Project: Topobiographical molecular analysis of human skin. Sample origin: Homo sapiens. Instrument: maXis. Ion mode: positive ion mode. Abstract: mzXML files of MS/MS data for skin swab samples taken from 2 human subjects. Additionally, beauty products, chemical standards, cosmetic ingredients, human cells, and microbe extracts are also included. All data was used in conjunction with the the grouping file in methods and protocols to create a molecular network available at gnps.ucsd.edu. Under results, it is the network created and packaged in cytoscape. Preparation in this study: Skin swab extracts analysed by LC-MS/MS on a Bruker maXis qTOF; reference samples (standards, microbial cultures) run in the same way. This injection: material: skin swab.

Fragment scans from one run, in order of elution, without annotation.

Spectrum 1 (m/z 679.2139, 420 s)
{330.2361(3),337.1029(56),338.1021(13),365.1324(100),366.1362(21),367.1398(6),368.1470(3),463.2417(4),669.9398(3),675.4807(3)}

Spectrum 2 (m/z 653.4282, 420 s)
{133.0857(2),155.0936(3),337.0561(2),337.1024(100),338.1047(37),339.1118(8),340.1108(4),365.1306(5),645.8960(3),648.6122(3)}

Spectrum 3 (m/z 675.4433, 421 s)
{89.0593(5),223.1249(4),332.1465(6),337.1013(65),338.1093(8),365.1332(100),366.1370(12),512.2951(4),574.3076(4),641.3514(4)}

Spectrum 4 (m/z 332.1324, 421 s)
{105.0325(28),106.0357(14),135.8695(6),137.0912(5),149.0578(100),150.0603(18),151.0923(6),309.1098(5),311.6738(5),315.9070(5)}

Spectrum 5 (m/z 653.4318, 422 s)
{103.0342(3),124.0758(3),289.1583(3),289.2124(3),337.1033(100),338.1054(26),339.1080(10),365.1316(6),559.4631(3),578.8669(3)}

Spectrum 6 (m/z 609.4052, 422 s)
{131.0669(36),133.0861(100),265.9931(34),365.1327(66),395.3655(60),472.0426(40),526.4314(38),600.9213(38),601.9243(34),604.4137(42)}

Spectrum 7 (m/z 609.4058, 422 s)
{102.0654(30),133.0822(37),163.0731(51),164.0798(56),177.1103(38),265.1314(28),331.1727(26),600.9150(47),601.4261(100),603.4044(50)}

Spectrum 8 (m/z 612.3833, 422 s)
{133.0839(19),337.0975(10),377.2184(11),395.3650(15),600.9260(21),601.4175(11),603.3969(12),609.4372(100),609.9374(69),610.4412(28)}

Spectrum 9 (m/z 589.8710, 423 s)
{133.0831(18),161.1106(12),272.1274(9),337.0999(17),578.9091(16),579.4037(11),579.9166(19),581.3831(14),587.4220(100),587.9275(80)}

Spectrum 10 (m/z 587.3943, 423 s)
{111.1117(22),131.0702(26),133.0860(68),177.1101(29),178.1143(22),425.2349(24),578.9098(100),579.4054(45),579.9188(23),584.4702(26)}

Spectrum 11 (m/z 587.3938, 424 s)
{102.0679(44),117.0894(39),133.0869(59),149.0602(39),349.7668(41),457.3089(48),545.3424(41),578.9118(80),579.4094(100),581.3885(54)}

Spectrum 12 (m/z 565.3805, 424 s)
{133.0840(100),221.1347(38),265.1638(23),327.7625(25),457.3099(33),548.8907(28),556.8954(69),557.3956(38),558.3924(27),559.3707(67)}

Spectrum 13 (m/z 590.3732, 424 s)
{133.0852(28),478.7272(12),578.9119(25),579.3976(17),579.9107(14),581.3883(16),581.8760(15),587.4200(100),587.9229(86),588.4265(31)}

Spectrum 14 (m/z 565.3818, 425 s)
{133.0849(30),177.1067(27),221.1324(23),333.1922(23),556.8932(85),557.3979(100),557.8934(43),559.3737(39),559.8707(26),560.3640(32)}

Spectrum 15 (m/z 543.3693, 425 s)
{102.0647(19),133.0806(26),177.1109(30),337.1007(39),377.2089(18),518.9982(33),534.8802(100),535.3882(53),537.3624(32),537.8596(32)}

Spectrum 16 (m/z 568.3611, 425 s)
{133.0867(18),221.1367(19),421.2428(15),556.8923(32),557.3995(24),558.4037(17),559.3731(24),565.4097(52),565.9078(100),566.4119(47)}

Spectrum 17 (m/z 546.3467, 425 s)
{133.0831(12),337.0963(34),526.3630(12),534.8820(47),535.3840(46),537.3670(31),537.8662(16),543.3945(64),543.8971(100),544.3989(32)}

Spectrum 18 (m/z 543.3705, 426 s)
{133.0841(23),337.1034(27),498.5023(12),509.9997(15),534.8839(100),535.3815(90),535.8885(19),536.3867(14),537.3600(43),537.8600(15)}

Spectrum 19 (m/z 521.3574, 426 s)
{133.0827(13),265.1613(9),285.2725(12),349.7737(11),512.8688(100),513.3691(34),513.8730(19),514.3730(10),515.3483(26),515.8475(12)}

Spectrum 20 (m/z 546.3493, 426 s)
{133.0834(39),337.1039(48),534.8814(61),535.3876(45),535.8867(22),536.3868(19),537.3609(34),543.3961(100),543.8993(83),544.3987(49)}

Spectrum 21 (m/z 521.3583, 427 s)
{102.0658(14),133.0835(12),177.0903(10),221.1327(11),512.8697(100),513.3694(69),513.8766(27),515.3466(27),515.8499(16),516.3521(16)}

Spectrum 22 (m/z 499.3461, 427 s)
{133.0807(10),177.0853(8),337.0925(7),384.2351(12),395.2235(8),490.8582(100),491.3581(46),491.8590(16),493.3319(26),493.8346(13)}

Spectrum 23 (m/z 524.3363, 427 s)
{133.0836(17),221.1333(22),512.8694(45),513.3702(61),515.3450(31),515.8478(44),521.2144(33),521.3788(100),521.8826(61),522.3907(30)}

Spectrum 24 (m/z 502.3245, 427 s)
{133.0850(26),490.8556(100),491.3571(84),491.8549(33),493.3332(85),493.8332(48),494.3320(17),499.3688(88),499.8698(83),500.3694(32)}

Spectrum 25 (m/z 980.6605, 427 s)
{117.0485(39),127.1453(40),209.0573(40),488.4634(53),491.1343(37),498.7153(39),639.8017(37),656.3672(37),963.6867(100),965.6740(39)}

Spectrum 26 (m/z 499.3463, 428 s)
{102.0637(7),133.0856(11),177.0870(9),384.2332(8),480.2853(7),490.8555(100),491.3584(78),491.8624(17),493.3318(40),493.8332(17)}

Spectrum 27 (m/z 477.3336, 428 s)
{133.0852(13),240.1179(6),371.2293(7),460.3322(13),468.8419(100),469.3444(64),469.8480(24),471.3191(64),471.8210(28),472.3246(6)}

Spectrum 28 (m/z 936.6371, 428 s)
{111.0823(41),133.0821(33),147.0762(36),175.0916(36),193.1227(36),251.9297(31),259.1632(34),415.2574(31),849.8818(36),919.6587(100)}

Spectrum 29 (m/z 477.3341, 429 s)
{133.0835(12),362.2207(8),373.2108(7),373.7107(6),460.8329(10),468.8421(100),469.3441(42),469.8474(11),471.3221(49),471.8260(26)}

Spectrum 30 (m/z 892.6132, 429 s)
{133.0854(50),177.1098(83),265.1603(48),285.2775(96),306.0692(46),418.1959(54),427.1966(61),644.1085(48),875.6257(83),876.6350(100)}
